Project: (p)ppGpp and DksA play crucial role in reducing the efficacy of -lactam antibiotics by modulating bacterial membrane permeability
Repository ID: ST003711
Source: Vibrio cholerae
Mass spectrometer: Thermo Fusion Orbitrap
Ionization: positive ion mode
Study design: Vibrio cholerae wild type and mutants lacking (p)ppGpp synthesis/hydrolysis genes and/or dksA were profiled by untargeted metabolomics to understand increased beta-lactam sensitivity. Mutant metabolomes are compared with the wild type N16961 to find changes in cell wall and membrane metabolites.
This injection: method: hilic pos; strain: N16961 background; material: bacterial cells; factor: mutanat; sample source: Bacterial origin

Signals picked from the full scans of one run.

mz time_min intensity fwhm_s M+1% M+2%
314.2075 4.99 3.6e4 9 - -
470.5793 4.99 2.2e4 7 - -
469.9201 4.99 2.2e4 12 - -
333.9857 4.99 2.0e4 12 - -
322.7140 4.99 1.9e4 11 - -
412.6206 4.99 1.9e4 7 - -
346.1974 4.99 1.8e4 11 - -
407.9183 4.99 1.6e4 7 - -
276.1555 4.99 1.2e4 12 - -
318.0118 4.99 1.2e4 11 - -
409.9155 4.99 1.0e4 14 - -
115.0755 4.99 9.5e3 142 - -
104.0707 4.99 8.2e3 21 - -
189.8900 4.99 7.5e3 7 - -
454.2931 4.99 6.6e3 9 - -
166.1227 5.02 6.8e4 7 - -
334.6934 5.02 2.9e4 11 - -
410.6234 5.02 2.4e4 11 - -
468.5819 5.02 2.2e4 11 - -
167.0816 5.02 2.1e4 9 - -
396.6467 5.02 1.8e4 11 - -
472.5766 5.02 1.2e4 9 - -
122.0965 5.02 1.1e4 9 - -
86.0602 5.02 1.0e4 16 - -
248.7812 5.02 1.0e4 9 - -
178.1227 5.02 7.0e3 55 - -
81.5207 5.02 6.8e3 32 - -
141.0659 5.02 6.0e3 9 - -
100.1122 5.05 4.3e4 7 - -
222.9405 5.05 2.5e4 9 - -
192.1747 5.05 7.8e3 119 - -
324.7117 5.05 6.8e3 7 - -
167.1179 5.08 3.1e4 7 - -
886.5246 5.08 1.6e4 9 - -
140.0682 5.08 8.4e3 14 - -
166.1074 5.08 8.2e3 13 - -
70.0653 5.08 7.6e3 11 - -
100.0758 5.08 7.0e3 75 - -
300.1918 5.11 7.0e4 11 17 -
144.1020 5.11 4.3e4 16 - -
606.0612 5.11 2.5e4 7 - -
474.8295 5.11 1.6e4 11 - -
361.2082 5.11 1.4e4 7 - -
134.1176 5.11 1.3e4 13 - -
342.0868 5.11 1.3e4 7 - -
225.1962 5.11 1.2e4 202 - -
438.8868 5.11 1.1e4 11 - -
458.8555 5.11 1.1e4 9 - -
407.9471 5.11 9.3e3 7 - -
299.0541 5.11 6.2e3 43 - -
606.9759 5.14 9.8e4 9 - -
98.9843 5.14 7.7e4 9 - -
380.9282 5.14 7.3e4 11 - -
553.0461 5.14 7.3e4 7 - -
173.0210 5.14 7.1e4 9 - -
260.1605 5.14 6.6e4 11 - -
591.0020 5.14 6.3e4 9 - -
398.8996 5.14 5.9e4 11 - -
470.8347 5.14 4.9e4 11 - -
396.1089 5.14 4.2e4 7 - -
454.8607 5.14 4.2e4 11 - -
298.1164 5.14 4.0e4 7 - -
680.9085 5.14 3.8e4 7 - -
531.0644 5.14 3.5e4 7 - -
382.9256 5.14 3.5e4 11 - -
456.8580 5.14 3.4e4 11 - -
664.9345 5.14 3.3e4 7 - -
159.1128 5.14 3.2e4 11 - -
515.0903 5.14 3.2e4 7 - -
682.9057 5.14 2.6e4 7 - -
530.7906 5.14 2.5e4 11 - -
608.9735 5.14 2.2e4 7 - -
472.3495 5.14 2.1e4 11 - -
141.1023 5.14 2.0e4 9 - -
215.0315 5.14 1.9e4 7 - -
291.0216 5.14 1.8e4 9 - -
754.8410 5.14 1.7e4 7 - -
740.8641 5.14 1.7e4 7 - -
756.8386 5.14 1.7e4 7 - -
666.9316 5.14 1.7e4 7 - -
738.8667 5.14 1.5e4 7 - -
620.6971 5.14 1.4e4 11 - -
364.9542 5.14 1.4e4 9 - -
146.0271 5.14 1.0e4 11 - -
814.7971 5.14 1.0e4 7 - -
400.8975 5.14 1.0e4 9 - -
358.9373 5.14 9.8e3 9 - -
156.0422 5.17 7.7e4 14 - -
472.8320 5.17 4.8e4 11 - -
113.1074 5.17 3.5e4 221 - -
546.7645 5.17 3.1e4 11 - -
528.7933 5.17 2.4e4 11 - -
544.7673 5.17 2.1e4 13 - -
604.7232 5.17 1.8e4 13 - -
532.7878 5.17 1.8e4 11 - -
423.9211 5.17 1.6e4 11 - -
548.7619 5.17 1.4e4 11 - -
606.7204 5.17 1.4e4 11 - -
602.7259 5.17 1.2e4 11 - -
102.0551 5.17 1.0e4 14 - -
622.6944 5.17 1.0e4 11 - -
618.6997 5.17 9.3e3 11 - -
680.6530 5.17 9.1e3 11 - -
158.0811 5.17 9.1e3 9 - -
696.6271 5.17 8.9e3 11 - -
694.6296 5.17 8.8e3 11 - -
514.8167 5.17 8.7e3 11 - -
440.8839 5.17 8.5e3 9 - -
512.8195 5.17 8.2e3 11 - -
230.2479 5.17 6.9e3 21 - -
662.6816 5.17 6.3e3 9 - -
752.5882 5.17 6.3e3 9 - -
186.1601 5.20 7.2e4 7 - -
102.0373 5.20 6.9e4 14 - -
104.0530 5.20 3.9e4 14 - -
678.6558 5.20 1.5e4 11 - -
120.0479 5.20 1.3e4 16 - -
333.1769 5.20 9.4e3 34 - -
166.0533 5.20 7.3e3 13 - -
158.0403 5.20 7.2e3 9 - -
118.0322 5.20 6.9e3 13 - -
225.9701 5.23 1.8e4 14 - -
414.6181 5.23 1.6e4 14 - -
299.9027 5.23 1.4e4 11 - -
283.9288 5.23 1.3e4 7 - -
252.1838 5.23 1.3e4 7 - -
219.1340 5.23 9.8e3 16 - -
345.7385 5.23 7.2e3 32 - -
209.9962 5.23 7.1e3 7 - -
540.5172 5.23 7.0e3 11 - -
336.6907 5.26 6.3e4 36 - -
360.2130 5.26 4.4e4 18 16 -
338.6880 5.26 3.9e4 25 - -
470.5792 5.26 3.3e4 14 - -
468.5818 5.26 2.8e4 23 - -
246.7841 5.26 2.8e4 41 - -
412.6206 5.26 2.7e4 21 - -
186.8283 5.26 2.7e4 41 - -
264.7554 5.26 2.6e4 25 - -
318.7195 5.26 2.5e4 37 - -
396.6466 5.26 2.3e4 23 - -
484.5559 5.26 2.2e4 16 - -
408.6261 5.26 1.6e4 20 - -
454.6050 5.26 1.5e4 14 - -
472.5764 5.26 1.5e4 14 - -
230.0958 5.26 1.5e4 11 - -
560.4857 5.26 1.4e4 18 - -
398.6440 5.26 1.4e4 12 - -
378.6751 5.26 1.3e4 14 - -
213.8472 5.26 1.3e4 39 - -
248.7813 5.26 1.2e4 36 - -
287.7799 5.26 1.2e4 27 - -
620.4415 5.26 1.2e4 11 - -
558.4882 5.26 1.1e4 16 - -
363.7097 5.26 1.1e4 18 - -
304.7428 5.26 1.1e4 21 - -
313.1143 5.26 1.0e4 13 - -
289.7771 5.26 1.0e4 14 - -
361.7124 5.26 9.9e3 36 - -
694.3744 5.26 9.8e3 9 - -
474.5737 5.26 9.6e3 7 - -
504.2664 5.26 9.3e3 9 - -
337.3143 5.26 8.9e3 105 - -
125.1074 5.26 8.7e3 52 - -
347.7357 5.26 8.5e3 34 - -
456.6026 5.26 8.2e3 20 - -
636.4155 5.26 7.8e3 9 - -
398.1689 5.26 7.0e3 18 - -
376.6780 5.26 6.8e3 9 - -
365.7072 5.26 6.7e3 11 - -
495.6009 5.26 5.9e3 12 - -
260.7609 5.29 5.4e4 39 - -
346.1973 5.29 4.9e4 11 - -
320.7167 5.29 4.2e4 18 - -
334.6934 5.29 4.0e4 37 - -
162.0761 5.29 3.1e4 14 - -
410.6233 5.29 3.1e4 16 - -
244.7869 5.29 3.1e4 39 - -
322.7140 5.29 2.6e4 25 - -
134.0812 5.29 2.0e4 11 - -
392.6519 5.29 1.9e4 23 - -
544.5118 5.29 1.9e4 14 - -
542.5143 5.29 1.6e4 14 - -
162.1125 5.29 1.4e4 13 - -
152.1070 5.29 1.4e4 11 - -
618.4444 5.29 1.2e4 18 - -
466.5846 5.29 1.2e4 21 - -
546.5092 5.29 1.2e4 32 - -
194.9457 5.29 1.1e4 7 - -
189.8900 5.29 1.1e4 23 - -
292.8863 5.29 1.1e4 7 - -
482.5587 5.29 9.6e3 36 - -
254.9303 5.29 9.3e3 7 - -
298.7257 5.29 8.8e3 9 - -
450.6105 5.29 8.0e3 9 - -
266.7531 5.29 7.1e3 16 - -
374.6555 5.29 6.8e3 7 - -
269.0880 5.32 7.5e4 7 - -
114.8939 5.32 5.0e4 44 - -
127.0503 5.32 2.7e4 9 - -
